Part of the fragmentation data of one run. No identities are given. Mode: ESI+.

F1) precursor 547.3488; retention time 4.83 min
[89.0600, 3] [111.1152, 10] [169.1169, 8] [219.1740, 5] [251.1833, 6] [305.1700, 14] [329.1741, 34] [330.1761, 17]
[330.2513, 6] [363.2144, 13] [419.3534, 10] [547.3441, 100]

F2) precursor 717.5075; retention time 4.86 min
[73.0452, 5] [221.1186, 4] [279.0807, 7] [301.1340, 3] [327.2283, 100] [357.0685, 5] [413.2655, 92] [414.2686, 9]
[457.2074, 7] [460.9519, 4] [496.3918, 3] [603.4129, 3] [643.5186, 7] [683.0109, 3]

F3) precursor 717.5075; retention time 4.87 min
[145.0175, 2] [236.1704, 2] [327.2282, 79] [327.6984, 2] [371.1058, 2] [413.2656, 100] [414.2659, 19] [471.3420, 2]
[479.0266, 4] [717.5032, 15]

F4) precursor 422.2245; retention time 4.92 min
[59.9971, 10] [88.0225, 28] [116.0309, 8] [116.0522, 42] [148.0236, 100] [149.0300, 9] [153.0931, 25] [165.0879, 12]
[184.0746, 51] [259.0164, 7] [275.2753, 8] [279.1561, 16] [331.2566, 16] [349.2721, 8]

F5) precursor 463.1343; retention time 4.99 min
[69.0693, 33] [109.0626, 33] [155.1027, 57] [175.1086, 34] [221.1127, 36] [267.0031, 22] [319.3031, 20] [347.3304, 68]
[373.3069, 22] [381.3003, 42] [399.3636, 22] [403.3586, 35] [417.3770, 71] [445.3710, 100]

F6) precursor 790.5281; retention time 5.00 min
[184.0720, 20] [228.0815, 21] [277.1804, 9] [278.1834, 10] [281.0474, 11] [416.0298, 11] [468.2435, 6] [557.1619, 5]
[617.4789, 100] [618.4749, 24] [649.5071, 45] [758.4988, 21] [759.5035, 7] [790.5312, 21]

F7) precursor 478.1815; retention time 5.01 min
[73.0463, 31] [74.0498, 6] [81.0692, 5] [147.1146, 6] [149.0428, 5] [207.0304, 19] [221.0833, 28] [223.0628, 17]
[224.0649, 7] [266.9990, 37] [281.0498, 100] [282.0511, 22] [355.0691, 76] [356.0689, 22]

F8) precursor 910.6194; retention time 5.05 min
[229.1171, 7] [229.1456, 11] [385.2679, 6] [565.0612, 2] [709.5424, 11] [799.4111, 8] [833.5376, 4] [851.5430, 3]
[892.5961, 2] [893.5151, 2] [893.5908, 8] [910.6135, 100]

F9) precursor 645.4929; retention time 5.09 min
[81.0680, 17] [159.1149, 5] [173.1289, 7] [197.0821, 8] [305.1802, 5] [335.2114, 5] [359.2557, 5] [361.2728, 5]
[415.2875, 8] [460.2839, 13] [461.2617, 5] [525.8936, 7] [526.4118, 5] [645.4853, 100]

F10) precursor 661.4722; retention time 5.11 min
[83.0865, 10] [85.0996, 9] [87.0461, 7] [261.2163, 3] [270.3143, 4] [289.2130, 4] [345.1633, 6] [349.2016, 15]
[391.1204, 5] [447.2850, 6] [459.3139, 4] [513.2718, 4] [567.4688, 8] [661.4689, 100]

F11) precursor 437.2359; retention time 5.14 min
[89.0584, 10] [93.0714, 7] [95.0840, 18] [104.9909, 11] [132.9872, 12] [149.0557, 9] [169.0806, 21] [175.9578, 5]
[184.0742, 12] [240.1342, 11] [268.1620, 18] [333.2682, 10] [396.1850, 6] [437.2318, 100]

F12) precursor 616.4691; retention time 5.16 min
[89.0575, 85] [171.1115, 98] [175.0953, 84] [273.2440, 43] [279.1595, 45] [281.0551, 63] [299.0789, 37] [343.0173, 49]
[345.1784, 43] [351.1530, 53] [353.2147, 41] [357.0656, 100] [509.0818, 37] [599.2073, 86]

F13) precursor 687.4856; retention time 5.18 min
[185.0768, 10] [345.2729, 3] [366.1899, 7] [387.2540, 5] [500.2769, 10] [549.0203, 5] [574.3547, 4] [579.1011, 5]
[645.3716, 7] [653.1211, 4] [653.4562, 7] [669.5148, 4] [678.9286, 4] [687.4784, 100]

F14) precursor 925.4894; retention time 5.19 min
[105.0676, 5] [281.0464, 6] [286.3111, 10] [286.9882, 18] [310.2778, 5] [355.0646, 3] [364.2891, 16] [403.2548, 4]
[445.1222, 4] [552.7810, 4] [553.7818, 4] [785.4833, 3] [844.5294, 10] [925.4808, 100]

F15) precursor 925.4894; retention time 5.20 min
[75.0437, 10] [175.0999, 11] [281.0432, 8] [298.3512, 4] [309.7534, 20] [371.1016, 12] [429.0914, 15] [445.1207, 4]
[453.2375, 16] [571.7958, 4] [649.5197, 3] [925.4815, 100]

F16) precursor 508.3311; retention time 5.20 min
[71.0827, 14] [73.0637, 100] [83.0860, 15] [86.1045, 20] [135.0790, 28] [173.0946, 12] [174.1003, 9] [209.1164, 77]
[251.1641, 47] [268.0044, 17] [308.1840, 9] [344.1339, 17] [382.3129, 9] [418.3402, 11]

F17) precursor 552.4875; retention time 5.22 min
[71.0842, 25] [89.0593, 77] [123.1136, 12] [133.0600, 14] [133.0858, 100] [210.1187, 11] [221.1362, 7] [223.0667, 11]
[225.1585, 13] [283.1742, 16] [410.9530, 13] [474.8110, 11] [535.3912, 6] [535.4464, 13]

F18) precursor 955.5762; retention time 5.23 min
[73.0634, 22] [81.0304, 12] [81.0676, 15] [270.3131, 7] [283.0230, 5] [300.9030, 5] [473.3241, 4] [486.2417, 5]
[695.5092, 7] [743.4166, 6] [843.5439, 5] [875.4745, 3] [937.4843, 2] [955.5717, 100]

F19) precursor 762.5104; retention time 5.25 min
[73.0480, 10] [120.9637, 9] [150.0446, 10] [184.0738, 25] [187.1475, 16] [266.9948, 10] [281.0495, 13] [341.0167, 16]
[355.0667, 55] [415.0365, 11] [429.0869, 32] [457.2305, 100] [493.2570, 17] [762.5040, 47]

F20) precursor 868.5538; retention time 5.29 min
[184.0710, 20] [225.1642, 13] [281.1885, 19] [385.2697, 21] [387.2832, 18] [484.2415, 21] [561.3242, 10] [609.4816, 12]
[685.4719, 34] [686.4919, 8] [786.6284, 27] [809.4711, 73] [810.4692, 18] [868.5457, 100]

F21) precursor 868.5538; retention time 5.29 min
[184.0748, 5] [293.2287, 5] [379.3065, 15] [385.2744, 11] [609.4858, 7] [632.3508, 4] [670.5035, 3] [725.0536, 13]
[753.4728, 4] [809.4630, 4] [850.9781, 10] [868.5474, 100]

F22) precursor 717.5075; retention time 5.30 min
[145.0970, 18] [164.0200, 36] [184.0742, 19] [202.1067, 17] [329.2426, 100] [330.2382, 21] [357.2040, 35] [411.2454, 23]
[455.3928, 24] [461.9542, 25] [498.3909, 23] [525.4078, 16] [635.4928, 22] [694.9651, 21]

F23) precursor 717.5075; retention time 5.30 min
[142.9403, 9] [237.0794, 14] [329.2415, 44] [339.2761, 12] [355.2594, 10] [411.2471, 26] [527.4173, 11] [537.9674, 10]
[635.4908, 25] [640.0684, 17] [665.5223, 19] [682.5231, 15] [690.1797, 23] [717.5040, 100]

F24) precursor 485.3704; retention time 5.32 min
[73.0660, 34] [89.0605, 34] [209.1147, 29] [227.0827, 24] [240.1557, 19] [284.1760, 32] [328.2025, 79] [425.2504, 25]
[425.3264, 44] [426.1374, 23] [468.3646, 100]

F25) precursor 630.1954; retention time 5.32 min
[73.0460, 19] [91.0406, 9] [123.0406, 12] [190.9989, 10] [207.0349, 13] [223.0644, 40] [266.9932, 10] [281.0510, 37]
[297.0783, 10] [341.0227, 31] [355.0697, 100] [356.0709, 9] [371.1018, 51] [372.0976, 17]

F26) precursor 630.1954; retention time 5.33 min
[223.0665, 17] [281.0490, 22] [282.2001, 5] [297.0826, 22] [299.0791, 12] [341.2703, 8] [355.0692, 79] [356.0699, 5]
[371.1013, 100] [372.0988, 32] [432.3156, 9] [445.1152, 12] [446.1189, 7] [612.4330, 9]

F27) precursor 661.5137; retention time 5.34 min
[219.1349, 11] [329.2370, 9] [355.2617, 22] [503.3031, 6] [519.2558, 5] [661.5047, 100]

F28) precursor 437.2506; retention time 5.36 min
[133.0842, 23] [167.1403, 88] [331.2639, 11] [355.1446, 26] [355.2603, 100] [356.2652, 18] [396.1915, 24] [397.1946, 38]
[420.3723, 10]

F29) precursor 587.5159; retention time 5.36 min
[115.0751, 15] [119.0821, 24] [165.1246, 9] [200.1395, 3] [250.1768, 100] [251.1794, 18] [267.2090, 12] [307.1228, 7]
[500.2173, 4]

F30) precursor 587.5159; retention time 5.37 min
[195.1031, 4] [250.1773, 100] [251.1843, 7] [299.2219, 10] [313.2531, 4] [333.2432, 5] [361.3082, 3] [379.1401, 2]
[413.2900, 4] [587.5090, 26]

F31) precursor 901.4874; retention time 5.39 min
[123.1163, 3] [156.0106, 2] [157.1003, 2] [161.1307, 2] [241.1934, 6] [286.9891, 3] [337.2746, 3] [339.2885, 9]
[340.2948, 10] [560.4105, 3] [623.5050, 24] [624.5083, 100] [625.5119, 5] [901.4807, 30]

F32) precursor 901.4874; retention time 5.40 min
[109.1019, 2] [111.1142, 3] [173.1175, 3] [184.1175, 2] [268.2155, 2] [337.2677, 2] [339.2897, 5] [340.2924, 3]
[623.5031, 20] [624.5060, 100] [625.5052, 5] [884.5405, 3] [885.0385, 2] [901.4786, 18]

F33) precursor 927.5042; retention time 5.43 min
[184.0706, 3] [209.0480, 3] [246.8888, 4] [261.0344, 3] [268.9806, 3] [281.0486, 8] [282.0521, 5] [286.9885, 10]
[294.9576, 4] [355.0660, 16] [372.1074, 5] [430.0990, 5] [650.5192, 12] [927.4941, 100]

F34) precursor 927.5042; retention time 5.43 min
[73.0631, 4] [184.0710, 7] [223.0654, 5] [286.9920, 10] [371.1021, 5] [372.1051, 5] [429.0890, 7] [429.1124, 4]
[430.0882, 6] [445.1173, 6] [649.5116, 10] [650.5192, 20] [892.2309, 5] [927.4951, 100]

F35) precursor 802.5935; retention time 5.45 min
[184.0718, 27] [208.0288, 7] [219.1706, 10] [220.1795, 8] [221.0831, 9] [355.0684, 4] [430.0846, 7] [503.1082, 4]
[637.0811, 4] [665.4025, 8] [690.5206, 9] [784.5792, 12] [787.1208, 2] [802.5916, 100]

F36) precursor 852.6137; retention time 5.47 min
[76.0767, 7] [184.0705, 24] [387.2449, 5] [429.2338, 5] [441.2942, 5] [528.4957, 8] [618.3753, 6] [693.3743, 4]
[713.1176, 4] [777.5252, 4] [794.4869, 3] [834.5627, 9] [834.6005, 9] [852.6077, 100]

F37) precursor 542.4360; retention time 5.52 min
[87.0432, 20] [114.0665, 100] [128.9519, 10] [165.0954, 5] [209.1208, 2] [268.9107, 7] [443.3045, 6] [542.4365, 6]

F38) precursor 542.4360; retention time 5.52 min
[114.0665, 100] [149.0229, 9] [197.1564, 5] [236.0988, 4] [256.2333, 7] [327.1963, 4] [357.2691, 2] [358.2390, 5]
[420.4362, 3] [435.2313, 10] [461.4015, 6] [465.3230, 4] [502.3604, 3] [542.4396, 12]

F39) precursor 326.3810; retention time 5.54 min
[127.1107, 10] [233.2260, 15] [326.3762, 100]

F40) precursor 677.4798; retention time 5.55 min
[121.0913, 6] [123.1166, 6] [193.0822, 10] [319.2253, 5] [323.1908, 7] [333.2435, 6] [349.2680, 5] [367.2198, 3]
[369.2386, 4] [374.2442, 3] [397.2293, 12] [421.2942, 6] [445.2896, 9] [677.4742, 100]

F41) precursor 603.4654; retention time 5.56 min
[61.0843, 28] [109.0986, 6] [115.0757, 24] [251.1204, 4] [288.2377, 6] [323.1961, 20] [357.0587, 19] [357.1515, 14]
[359.3335, 9] [424.1444, 10] [441.2527, 5] [585.5536, 11] [599.4631, 8] [603.4587, 100]

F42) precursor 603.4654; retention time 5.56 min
[136.0352, 6] [409.2422, 7] [455.2938, 10] [473.3892, 3] [525.9156, 8] [544.3152, 4] [568.3943, 4] [571.4662, 9]
[603.4583, 100]

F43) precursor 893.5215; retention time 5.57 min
[184.0703, 5] [283.0190, 12] [339.2846, 9] [503.3894, 6] [623.3021, 3] [633.5236, 2] [802.1567, 5] [893.5135, 100]

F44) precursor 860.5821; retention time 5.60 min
[86.0952, 8] [124.1188, 17] [184.0721, 87] [201.1141, 10] [243.2039, 8] [313.2772, 17] [314.2762, 12] [599.4976, 12]
[600.5097, 69] [675.5306, 14] [677.4681, 7] [802.5359, 100] [802.9290, 7] [803.5373, 17]

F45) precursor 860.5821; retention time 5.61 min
[71.0834, 9] [91.0543, 5] [139.0768, 5] [184.0710, 19] [284.0219, 5] [313.8412, 12] [367.2780, 5] [376.2888, 7]
[556.2963, 6] [599.5027, 22] [600.5078, 58] [601.5159, 18] [802.5372, 100] [803.5450, 11]

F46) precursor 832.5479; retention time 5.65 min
[87.0461, 6] [120.9652, 3] [145.1011, 6] [146.9830, 2] [184.0724, 100] [184.8111, 4] [186.0779, 10] [207.9957, 9]
[665.5185, 2] [673.5021, 4] [746.4877, 1] [773.4579, 6] [815.4693, 7] [832.5486, 27]

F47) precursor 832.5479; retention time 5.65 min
[89.0583, 6] [124.9985, 7] [184.0733, 40] [365.2975, 8] [539.3457, 5] [649.4575, 2] [687.4822, 4] [698.4219, 3]
[773.3087, 3] [832.5505, 100]

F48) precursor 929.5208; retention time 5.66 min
[109.0997, 5] [271.3177, 9] [286.9847, 23] [301.2145, 5] [625.2656, 7] [651.5320, 10] [652.5415, 29] [653.4501, 2]
[653.5443, 1] [654.1609, 2] [848.5227, 5] [854.5582, 6] [911.5453, 3] [929.5115, 100]

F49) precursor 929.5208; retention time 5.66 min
[131.0836, 7] [286.9893, 6] [287.9886, 4] [363.2896, 3] [400.9804, 4] [645.2394, 6] [652.5393, 17] [671.1376, 6]
[739.5907, 5] [853.5505, 6] [854.5522, 9] [912.5922, 6] [929.5117, 100]

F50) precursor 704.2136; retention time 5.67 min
[73.0461, 47] [207.0302, 19] [223.0626, 10] [281.0495, 22] [297.0829, 32] [335.2869, 11] [339.2621, 11] [350.1416, 11]
[355.0685, 100] [355.2745, 11] [371.1005, 14] [429.0885, 16] [430.0857, 12] [445.1143, 15]

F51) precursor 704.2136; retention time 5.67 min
[207.0334, 14] [223.0602, 13] [297.0842, 26] [339.2887, 12] [341.0215, 13] [355.0320, 13] [355.0697, 38] [371.1017, 100]
[372.0995, 12] [429.0924, 30] [445.1210, 19] [446.1234, 21] [503.1003, 10] [704.2064, 38]

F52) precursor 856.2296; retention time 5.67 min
[184.0730, 100] [185.0766, 25] [186.0768, 10] [223.0604, 4] [283.0475, 5] [344.0189, 2] [354.1313, 3] [355.0668, 3]
[357.0687, 11] [358.0682, 3] [359.0630, 4] [373.1002, 6] [374.1011, 7] [434.0810, 3]

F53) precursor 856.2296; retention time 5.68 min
[184.0733, 100] [185.0773, 32] [186.0760, 16] [357.0679, 15] [359.0646, 8] [373.1001, 16] [374.0984, 17] [375.0995, 14]
[376.0930, 9] [431.0864, 9] [447.1172, 8] [507.0978, 8] [581.1154, 7] [821.2101, 8]

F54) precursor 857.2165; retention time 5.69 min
[73.0461, 10] [124.9997, 9] [147.0645, 19] [184.0731, 100] [186.0776, 23] [223.0846, 20] [283.0182, 15] [357.0660, 23]
[358.0652, 14] [395.1686, 7] [432.0898, 9] [450.1222, 10] [782.5256, 9] [839.6653, 7]

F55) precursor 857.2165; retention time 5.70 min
[87.1034, 6] [151.0413, 4] [184.0737, 28] [283.0248, 3] [357.0622, 5] [373.1048, 4] [374.1082, 3] [375.0944, 4]
[432.0898, 6] [448.1044, 4] [614.1746, 4] [822.1974, 4] [839.6729, 6] [857.2050, 100]

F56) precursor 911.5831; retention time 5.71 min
[149.1291, 7] [175.1089, 6] [184.0732, 12] [267.2118, 8] [281.0515, 6] [339.2882, 8] [355.0648, 17] [356.0695, 12]
[367.3238, 20] [368.3184, 10] [373.0927, 8] [651.5320, 100] [652.5353, 20] [853.5563, 52]

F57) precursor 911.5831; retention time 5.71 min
[265.0940, 5] [267.2106, 6] [295.2383, 5] [355.0692, 7] [365.3051, 5] [367.3200, 6] [445.1217, 6] [505.0872, 8]
[639.0847, 6] [651.4835, 6] [651.5351, 100] [652.5396, 31] [853.5541, 43] [877.1718, 6]

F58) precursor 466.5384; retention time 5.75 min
[209.1189, 16] [227.0789, 6] [240.2709, 19] [407.1703, 5] [449.2563, 5] [466.5353, 100]

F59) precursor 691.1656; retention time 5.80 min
[129.0539, 24] [184.0712, 72] [225.0599, 27] [281.0493, 29] [283.0481, 53] [284.0580, 23] [300.0839, 21] [355.0721, 100]
[356.0685, 21] [357.0664, 48] [358.0646, 24] [372.1016, 31] [375.1000, 25] [432.0933, 23]

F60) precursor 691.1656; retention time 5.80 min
[124.0836, 54] [184.0717, 66] [281.0536, 20] [283.0508, 33] [299.0798, 34] [300.0778, 20] [356.0421, 30] [357.0682, 100]
[358.0655, 51] [358.8556, 18] [359.0594, 26] [374.1067, 24] [407.2233, 31] [450.1151, 17]

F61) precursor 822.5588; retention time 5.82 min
[71.0727, 5] [75.0450, 6] [117.0711, 8] [171.1114, 7] [184.0728, 100] [185.0762, 4] [201.0346, 8] [263.2326, 10]
[341.2958, 4] [398.2666, 4] [559.3351, 10] [637.5189, 78] [638.5186, 18] [805.5498, 8]

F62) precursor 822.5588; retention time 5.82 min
[86.0966, 5] [99.0816, 7] [117.0681, 7] [147.1180, 4] [184.0722, 73] [313.0966, 10] [327.2827, 2] [451.1927, 4]
[526.3332, 4] [614.3700, 8] [637.5219, 58] [638.5308, 7] [804.5510, 3] [822.5630, 100]

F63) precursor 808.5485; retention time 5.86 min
[73.0627, 6] [83.0828, 10] [164.0072, 6] [184.0726, 100] [185.0773, 16] [186.0767, 22] [187.0819, 7] [223.0620, 5]
[267.2091, 8] [380.2580, 5] [452.3848, 8] [623.5008, 80] [624.5088, 10] [667.4778, 9]

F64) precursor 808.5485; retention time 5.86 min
[127.0002, 4] [133.0998, 6] [184.0725, 41] [186.0796, 6] [187.0785, 5] [283.1099, 10] [313.2753, 8] [341.3078, 2]
[552.0225, 5] [623.5040, 100] [623.6411, 4] [624.5042, 27] [634.4370, 6] [765.4409, 2]

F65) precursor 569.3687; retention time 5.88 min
[89.0585, 9] [205.1570, 10] [269.2457, 13] [279.1751, 14] [313.2751, 5] [329.1592, 3] [569.3643, 100]

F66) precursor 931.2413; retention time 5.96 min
[109.0934, 37] [185.1661, 15] [223.0774, 20] [282.0519, 12] [344.0123, 26] [355.0654, 30] [357.0697, 35] [358.0759, 13]
[374.1116, 13] [447.1194, 25] [507.0999, 40] [653.5504, 100] [654.5507, 82] [872.5674, 20]

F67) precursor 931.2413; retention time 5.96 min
[277.1084, 18] [283.0520, 62] [286.9901, 41] [298.0736, 25] [359.0591, 16] [373.1016, 38] [374.0991, 87] [430.0931, 30]
[432.0941, 32] [434.0790, 43] [523.1443, 21] [653.5443, 39] [654.5504, 100] [896.2350, 76]

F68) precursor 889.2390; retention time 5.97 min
[184.0730, 69] [269.2255, 8] [281.0510, 18] [341.3042, 9] [342.3083, 9] [355.0675, 15] [415.0401, 9] [429.0901, 28]
[627.5369, 8] [628.5364, 18] [629.5500, 100] [630.5623, 8] [830.5706, 20] [831.5715, 39]

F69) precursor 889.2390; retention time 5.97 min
[86.0960, 7] [185.0739, 6] [341.0114, 6] [342.3107, 6] [345.2829, 5] [355.0726, 14] [369.1200, 10] [429.0884, 34]
[430.0912, 10] [627.5346, 9] [628.5397, 34] [629.5465, 100] [830.5685, 48] [831.5735, 55]

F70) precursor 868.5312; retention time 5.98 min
[151.1028, 2] [184.0720, 7] [606.4011, 5] [685.4500, 2] [718.9663, 2] [796.4024, 1] [809.4506, 4] [868.5263, 100]

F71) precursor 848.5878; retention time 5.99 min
[184.0726, 43] [213.1440, 12] [283.0270, 4] [535.9666, 5] [669.4902, 5] [736.5480, 6] [843.5648, 13] [845.5653, 13]
[848.5865, 100]

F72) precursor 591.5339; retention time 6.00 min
[69.0682, 25] [83.0840, 12] [109.0625, 25] [149.1357, 21] [253.2522, 8] [279.2711, 9] [369.0793, 4] [403.9836, 15]
[591.5310, 100]

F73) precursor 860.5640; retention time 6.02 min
[184.0720, 100] [186.0795, 8] [207.9979, 36] [224.0596, 9] [281.0521, 15] [339.2834, 13] [542.4025, 10] [653.5483, 9]
[675.5278, 15] [676.5424, 10] [778.5356, 23] [779.5620, 13] [801.4237, 12] [860.5515, 77]

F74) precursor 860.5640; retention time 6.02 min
[71.0855, 53] [184.0738, 35] [208.0005, 100] [676.5372, 34] [693.1685, 19] [765.1927, 33] [778.5853, 46]

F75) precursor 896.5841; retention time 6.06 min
[184.0718, 10] [896.5778, 100]

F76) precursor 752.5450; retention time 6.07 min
[79.0545, 15] [136.0840, 11] [146.9794, 13] [184.0732, 100] [244.2344, 9] [327.2801, 26] [463.3975, 8] [569.4535, 37]
[597.4812, 23] [611.4961, 59] [612.4941, 20] [693.4448, 59]

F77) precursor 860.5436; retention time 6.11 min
[184.0708, 30] [266.9926, 6] [627.0044, 11] [675.5422, 8] [675.5967, 13] [778.5373, 28] [782.4836, 3] [783.4684, 27]
[860.5383, 100]

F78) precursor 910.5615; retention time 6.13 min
[104.1065, 19] [355.0683, 14] [769.4751, 11] [772.4833, 4] [828.5548, 100] [829.5506, 27] [910.5488, 15]

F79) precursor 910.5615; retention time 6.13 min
[119.0854, 18] [627.0137, 6] [645.4875, 12] [828.5512, 69] [829.5540, 34] [829.9049, 5] [910.5579, 100]

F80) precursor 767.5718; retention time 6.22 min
[86.0944, 17] [184.0719, 100] [185.0752, 20] [221.0861, 4] [624.5068, 19] [626.5140, 77] [627.5199, 9] [767.5754, 32]

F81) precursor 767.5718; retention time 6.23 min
[184.0712, 21] [368.2662, 17] [438.2772, 13] [624.5043, 14] [625.5151, 9] [626.5147, 68] [627.5174, 3] [767.5746, 100]

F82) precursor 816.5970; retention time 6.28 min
[80.0574, 9] [129.0698, 26] [163.1496, 15] [184.0757, 100] [273.2559, 17] [273.2864, 3] [633.4879, 9] [675.5341, 50]
[676.5395, 44] [746.4683, 10] [758.5709, 75] [759.5658, 18] [780.5612, 10] [816.5927, 16]

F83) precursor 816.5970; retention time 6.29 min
[67.0540, 30] [73.0828, 22] [184.0719, 10] [354.2769, 7] [608.1331, 9] [631.5583, 15] [675.5372, 35] [676.5302, 7]
[758.5745, 100] [759.3439, 5] [759.5766, 33]

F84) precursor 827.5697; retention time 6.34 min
[86.0939, 58] [184.0722, 100] [522.4635, 19] [769.4640, 28]

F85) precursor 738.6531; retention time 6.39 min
[123.1169, 6] [164.0094, 21] [184.0721, 100] [313.2775, 4] [537.5734, 3] [597.4863, 24] [597.5257, 8] [695.4586, 13]
[696.4692, 6] [720.6265, 6] [738.6455, 9]

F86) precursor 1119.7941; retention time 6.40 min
[264.2655, 14] [274.0881, 34] [278.2823, 8] [372.0981, 7] [521.1295, 7] [618.6157, 7] [630.6120, 33] [632.6232, 7]
[648.6238, 100] [649.6362, 37] [687.0060, 26] [810.6752, 16] [811.6727, 11] [1101.7793, 20]

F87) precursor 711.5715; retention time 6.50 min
[93.0705, 18] [570.5455, 100] [571.5593, 11] [572.8597, 5]

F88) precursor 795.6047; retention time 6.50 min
[86.0941, 8] [107.0867, 8] [124.9958, 17] [134.1017, 13] [184.0723, 100] [201.1534, 13] [483.3550, 4] [612.5024, 8]
[613.5098, 8] [652.5350, 7] [653.5421, 13] [654.5437, 71] [655.5529, 5] [795.6113, 22]

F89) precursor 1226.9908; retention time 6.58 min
[264.2657, 4] [282.2834, 7] [516.5153, 7] [546.5234, 100] [546.6423, 2] [547.5297, 11] [564.5320, 25] [783.5670, 2]

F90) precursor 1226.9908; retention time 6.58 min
[96.0809, 11] [546.5255, 100] [546.6215, 6] [547.0274, 5] [547.5251, 14] [564.5342, 28]

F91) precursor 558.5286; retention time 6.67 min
[60.0422, 6] [147.0801, 28] [274.2543, 4] [275.2360, 4] [284.2935, 7] [285.2428, 79] [292.2532, 9] [313.2727, 78]
[314.2819, 2] [523.4683, 100] [524.4756, 7] [540.5085, 8]

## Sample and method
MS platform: 6560 Q-TOF LC/MS
Study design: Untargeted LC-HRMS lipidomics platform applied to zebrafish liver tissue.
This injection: run type: pooled QC
Study: Lipidomics of zebrafish liver tissues
Accession: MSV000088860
